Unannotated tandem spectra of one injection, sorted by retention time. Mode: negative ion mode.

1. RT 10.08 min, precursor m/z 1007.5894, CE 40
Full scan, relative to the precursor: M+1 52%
|m/e|Abund|
|---|---|
|83.0131|269|
|149.0973|177|
|205.1610|160|
|221.1204|452|
|300.9778|801|
|333.1785|140|
|361.9776|119|
|424.7201|131|
|664.0709|161|
|710.0278|269|
|1007.5782|999|

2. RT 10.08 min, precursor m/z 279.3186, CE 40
|m/e|Abund|
|---|---|
|279.1634|12|
|279.1852|26|
|279.2007|35|
|279.2329|999|

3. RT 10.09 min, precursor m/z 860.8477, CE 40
|m/e|Abund|
|---|---|
|78.9579|999|
|96.9692|229|
|133.9244|71|
|152.9956|395|
|223.0030|88|
|233.2020|81|
|241.0116|476|
|279.2327|473|
|280.2404|288|
|281.2488|556|
|282.2558|315|
|300.9703|369|
|301.0139|267|
|522.5001|84|
|710.4579|165|

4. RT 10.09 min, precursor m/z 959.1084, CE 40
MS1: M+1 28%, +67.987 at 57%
|m/e|Abund|
|---|---|
|201.1180|207|
|300.9709|999|
|301.0143|785|
|418.7952|219|
|579.1757|227|
|710.0685|568|
|941.4442|233|

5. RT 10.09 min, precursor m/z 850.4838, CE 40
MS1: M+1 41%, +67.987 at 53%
|m/e|Abund|
|---|---|
|99.8727|310|
|255.2344|376|
|290.8399|304|
|300.9600|611|
|301.0153|999|
|744.9786|401|

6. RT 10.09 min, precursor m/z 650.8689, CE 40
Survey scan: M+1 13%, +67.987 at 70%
|m/e|Abund|
|---|---|
|57.0245|121|
|70.0132|140|
|174.9567|190|
|236.2661|141|
|279.2344|263|
|280.2392|305|
|300.9902|999|
|347.2228|192|
|348.2285|242|
|376.8667|135|
|440.1505|176|
|525.9583|137|
|582.4640|320|

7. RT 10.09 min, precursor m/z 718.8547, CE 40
|m/e|Abund|
|---|---|
|78.9584|440|
|112.9859|242|
|255.2353|327|
|256.2394|292|
|280.2387|240|
|300.9765|999|
|347.2251|496|
|348.2284|372|
|582.4694|217|
|643.5895|221|
|710.4460|457|

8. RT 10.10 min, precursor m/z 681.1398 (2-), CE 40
|m/e|Abund|
|---|---|
|94.6501|51|
|174.9546|107|
|213.4670|199|
|213.4930|744|
|223.2063|182|
|241.0165|61|
|242.9425|58|
|253.2177|232|
|265.2154|97|
|268.8616|53|
|290.0417|48|
|300.9936|281|
|312.1761|50|
|335.3306|52|
|337.3474|999|
|338.3498|94|
|365.3401|147|
|382.3694|72|
|383.3533|515|
|384.3545|77|
|409.1912|177|
|426.3970|202|
|438.3947|154|
|477.1769|74|
|693.5886|57|

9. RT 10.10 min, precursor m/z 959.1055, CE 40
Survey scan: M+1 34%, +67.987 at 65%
|m/e|Abund|
|---|---|
|110.0272|184|
|163.9559|204|
|300.9821|999|
|301.0346|242|
|611.5547|261|
|617.9172|226|
|710.7292|292|
|918.1893|250|

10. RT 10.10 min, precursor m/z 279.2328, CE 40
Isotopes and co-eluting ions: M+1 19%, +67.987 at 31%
|m/e|Abund|
|---|---|
|279.1630|11|
|279.1852|24|
|279.2001|27|
|279.2330|999|

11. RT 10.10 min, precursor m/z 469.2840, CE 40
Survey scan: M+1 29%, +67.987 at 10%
|m/e|Abund|
|---|---|
|79.9562|49|
|96.9589|389|
|112.9848|174|
|122.9746|28|
|216.1085|28|
|248.9609|73|
|300.9782|171|
|469.2844|999|

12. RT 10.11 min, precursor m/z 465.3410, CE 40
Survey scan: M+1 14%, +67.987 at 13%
|m/e|Abund|
|---|---|
|76.9788|40|
|81.1005|40|
|214.0119|37|
|214.0500|261|
|214.0892|126|
|214.1212|41|
|214.1855|38|
|218.8218|43|
|227.1515|41|
|300.9934|81|
|337.1865|85|
|396.3798|39|
|465.3422|999|

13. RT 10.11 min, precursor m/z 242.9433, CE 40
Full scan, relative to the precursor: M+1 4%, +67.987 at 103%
|m/e|Abund|
|---|---|
|118.9651|151|
|146.9603|739|
|160.9754|42|
|174.9306|30|
|174.9554|999|
|214.0106|94|
|214.0367|25|

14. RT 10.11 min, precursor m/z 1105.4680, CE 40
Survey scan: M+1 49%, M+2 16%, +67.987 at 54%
|m/e|Abund|
|---|---|
|138.0125|78|
|214.2319|292|
|214.2578|999|
|236.9072|88|
|277.2501|87|
|301.0025|334|
|398.9750|186|
|833.5303|261|
|888.3708|90|
|1004.9811|95|

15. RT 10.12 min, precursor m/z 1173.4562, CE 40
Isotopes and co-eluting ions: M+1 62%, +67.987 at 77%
|m/e|Abund|
|---|---|
|144.0231|70|
|214.1463|999|
|232.2322|67|
|241.8757|69|
|300.9843|306|
|330.9906|65|
|331.1041|55|
|503.0255|62|
|833.5339|107|

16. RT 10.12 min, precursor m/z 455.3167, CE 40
|m/e|Abund|
|---|---|
|109.0652|129|
|112.9845|495|
|114.9895|156|
|179.0353|60|
|180.9733|69|
|207.0326|59|
|248.9614|103|
|250.9671|139|
|300.9650|82|
|301.0068|273|
|307.6733|49|
|355.3044|48|
|395.2984|104|
|411.3278|326|
|455.3205|999|

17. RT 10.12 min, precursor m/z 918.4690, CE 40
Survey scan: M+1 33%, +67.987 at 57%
|m/e|Abund|
|---|---|
|118.8564|266|
|232.9742|254|
|300.9468|502|
|301.0085|999|
|301.0687|320|
|445.7370|324|

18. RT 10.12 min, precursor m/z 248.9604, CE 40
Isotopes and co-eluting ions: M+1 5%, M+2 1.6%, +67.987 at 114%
|m/e|Abund|
|---|---|
|112.9845|999|
|180.9724|45|

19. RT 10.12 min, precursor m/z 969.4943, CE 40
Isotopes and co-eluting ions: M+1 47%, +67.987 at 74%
|m/e|Abund|
|---|---|
|78.9585|141|
|99.0772|138|
|108.0062|135|
|122.1089|150|
|215.9785|339|
|216.0038|999|
|255.2350|140|
|279.2363|280|
|300.9984|377|
|334.0538|132|
|400.3138|137|
|404.6919|132|
|833.5300|590|
|956.2692|179|

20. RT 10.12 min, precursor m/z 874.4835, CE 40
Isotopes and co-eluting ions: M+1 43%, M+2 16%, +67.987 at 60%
|m/e|Abund|
|---|---|
|160.0523|53|
|166.1399|54|
|167.0893|70|
|182.8475|60|
|213.7609|999|
|279.2363|126|
|300.9736|178|
|301.0150|124|
|305.2336|62|
|497.8217|63|
|728.8876|71|

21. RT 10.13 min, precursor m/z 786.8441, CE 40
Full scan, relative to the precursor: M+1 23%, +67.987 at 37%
|m/e|Abund|
|---|---|
|56.4946|94|
|62.4232|127|
|62.4265|113|
|64.5087|85|
|68.8755|89|
|88.4972|92|
|92.8007|91|
|110.4347|112|
|159.9180|96|
|214.3280|999|
|214.3542|419|
|300.9699|140|
|301.0097|214|

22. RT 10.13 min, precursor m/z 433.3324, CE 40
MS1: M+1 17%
|m/e|Abund|
|---|---|
|78.9580|228|
|141.0559|63|
|152.9946|383|
|284.9748|88|
|300.9866|94|
|360.7519|50|
|371.3348|113|
|415.3187|298|
|433.3310|999|

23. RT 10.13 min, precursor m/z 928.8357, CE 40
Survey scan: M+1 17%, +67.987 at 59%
|m/e|Abund|
|---|---|
|168.9666|241|
|300.9697|999|
|301.0128|967|
|451.3461|216|
|523.3320|229|
|710.3322|463|
|710.4620|389|
|746.1027|272|

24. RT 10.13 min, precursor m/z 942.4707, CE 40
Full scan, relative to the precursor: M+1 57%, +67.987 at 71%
|m/e|Abund|
|---|---|
|126.0290|161|
|146.9244|158|
|262.0654|175|
|279.2355|354|
|300.9954|999|
|587.8782|224|
|710.7173|226|
|738.5104|240|

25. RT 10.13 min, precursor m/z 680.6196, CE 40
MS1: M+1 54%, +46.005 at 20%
|m/e|Abund|
|---|---|
|70.0512|56|
|171.2190|57|
|213.9183|999|
|300.9738|157|
|337.3530|199|
|383.3600|100|
|578.7936|61|
|644.2702|58|
|680.6199|699|

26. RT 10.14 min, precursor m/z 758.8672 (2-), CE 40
|m/e|Abund|
|---|---|
|162.9283|91|
|177.6103|110|
|182.0816|98|
|300.9934|999|
|303.8105|111|
|308.3787|109|
|366.9830|106|
|632.5225|118|
|690.4339|127|
|711.4443|270|
|1346.5623|103|

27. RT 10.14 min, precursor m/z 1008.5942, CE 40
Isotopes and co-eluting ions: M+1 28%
|m/e|Abund|
|---|---|
|157.8405|180|
|300.9269|271|
|300.9916|999|
|301.1727|184|
|356.7039|183|
|1005.5369|202|
|1008.5986|375|

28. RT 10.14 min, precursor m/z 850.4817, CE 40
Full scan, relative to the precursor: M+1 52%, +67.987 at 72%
|m/e|Abund|
|---|---|
|89.0671|103|
|96.9906|125|
|105.8879|109|
|172.1175|111|
|213.7894|999|
|213.8158|941|
|255.2359|120|
|301.0024|581|
|597.6978|132|
|601.3650|154|
|792.1278|133|

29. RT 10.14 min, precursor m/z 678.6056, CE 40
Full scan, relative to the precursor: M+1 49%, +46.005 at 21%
|m/e|Abund|
|---|---|
|126.9216|91|
|300.9861|999|
|335.3371|186|
|381.3425|150|
|678.6063|849|

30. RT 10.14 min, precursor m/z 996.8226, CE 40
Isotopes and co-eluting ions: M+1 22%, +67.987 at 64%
|m/e|Abund|
|---|---|
|94.0919|180|
|171.9426|148|
|183.1714|156|
|211.1397|167|
|277.3480|157|
|301.0011|999|
|350.1966|162|
|394.3038|170|
|467.9441|181|
|624.2199|175|
|709.8865|303|

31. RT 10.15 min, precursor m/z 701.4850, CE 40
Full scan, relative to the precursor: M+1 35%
|m/e|Abund|
|---|---|
|62.4896|305|
|73.5081|136|
|73.7180|154|
|77.1147|139|
|77.3543|142|
|130.7868|146|
|175.2033|152|
|300.9972|999|
|575.7008|195|

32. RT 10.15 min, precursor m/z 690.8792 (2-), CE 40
|m/e|Abund|
|---|---|
|98.0743|263|
|125.0953|763|
|171.9449|243|
|186.9172|262|
|192.1746|256|
|221.6546|343|
|221.6754|558|
|221.6972|288|
|281.2490|700|
|300.9934|999|
|329.3525|278|
|819.3353|275|

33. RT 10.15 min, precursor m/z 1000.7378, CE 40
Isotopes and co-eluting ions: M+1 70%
|m/e|Abund|
|---|---|
|78.9580|174|
|152.9959|73|
|250.0307|35|
|279.2331|999|
|300.9669|152|
|301.0114|173|
|315.8309|35|
|318.0567|36|
|337.3387|34|
|393.9805|36|
|401.2715|35|
|710.9733|119|
|1000.7379|747|

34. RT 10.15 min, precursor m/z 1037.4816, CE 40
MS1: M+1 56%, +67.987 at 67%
|m/e|Abund|
|---|---|
|78.9584|193|
|79.0831|124|
|86.1116|144|
|89.0408|144|
|255.2348|296|
|279.2347|316|
|300.9984|967|
|339.8051|146|
|397.6611|140|
|398.9742|172|
|710.2012|233|
|715.4561|146|
|833.5153|999|

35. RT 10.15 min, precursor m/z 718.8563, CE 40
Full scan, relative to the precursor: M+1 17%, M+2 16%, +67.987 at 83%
|m/e|Abund|
|---|---|
|78.9585|495|
|126.9877|261|
|152.9964|395|
|255.2357|307|
|256.2380|534|
|300.9684|670|
|301.0091|999|
|544.4853|309|

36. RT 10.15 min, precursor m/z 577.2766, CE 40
|m/e|Abund|
|---|---|
|55.0555|67|
|78.9584|186|
|146.9613|98|
|150.1861|73|
|152.9950|326|
|174.9571|149|
|192.0066|71|
|219.8960|70|
|281.2487|835|
|295.1470|68|
|297.2433|494|
|301.0029|413|
|304.9173|145|
|357.9889|71|
|509.2880|999|

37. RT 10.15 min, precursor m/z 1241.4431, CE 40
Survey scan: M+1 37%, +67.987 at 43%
|m/e|Abund|
|---|---|
|107.9488|103|
|143.0712|109|
|184.2068|113|
|285.2121|112|
|300.9872|999|
|462.9254|116|
|571.2325|123|
|710.7481|197|
|1100.1388|124|

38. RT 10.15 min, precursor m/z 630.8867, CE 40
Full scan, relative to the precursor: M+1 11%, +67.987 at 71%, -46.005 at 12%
|m/e|Abund|
|---|---|
|54.0794|139|
|112.9854|169|
|216.2049|362|
|216.2310|999|
|225.2739|136|
|300.9776|293|
|301.0106|174|

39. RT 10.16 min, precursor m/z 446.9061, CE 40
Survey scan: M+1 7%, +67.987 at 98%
|m/e|Abund|
|---|---|
|118.9661|39|
|146.9603|446|
|174.9554|999|
|208.9781|21|
|213.9526|282|
|225.0101|54|
|242.9434|484|
|300.9901|79|
|310.9372|63|

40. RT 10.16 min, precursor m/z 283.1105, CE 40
|m/e|Abund|
|---|---|
|59.9438|12|
|73.9414|10|
|92.0464|11|
|128.9961|12|
|166.9919|10|
|194.9871|13|
|214.9943|11|
|215.0515|132|
|216.9910|22|
|222.9822|11|
|262.9944|23|
|267.0798|100|
|268.0902|15|
|275.7060|11|
|283.1105|999|

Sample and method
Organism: Triticum aestivum
Instrument: Thermo Q Exactive HF-X Orbitrap
Run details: method: negative polarity, C18; strain: Zhengmai 7698; extract: 80% methanol; material: grain; sample source: wheat grains; chromatography: Reversed phase; Thermo Hypersil GOLD C18 (100 x 2.1mm, 1.9um)
Data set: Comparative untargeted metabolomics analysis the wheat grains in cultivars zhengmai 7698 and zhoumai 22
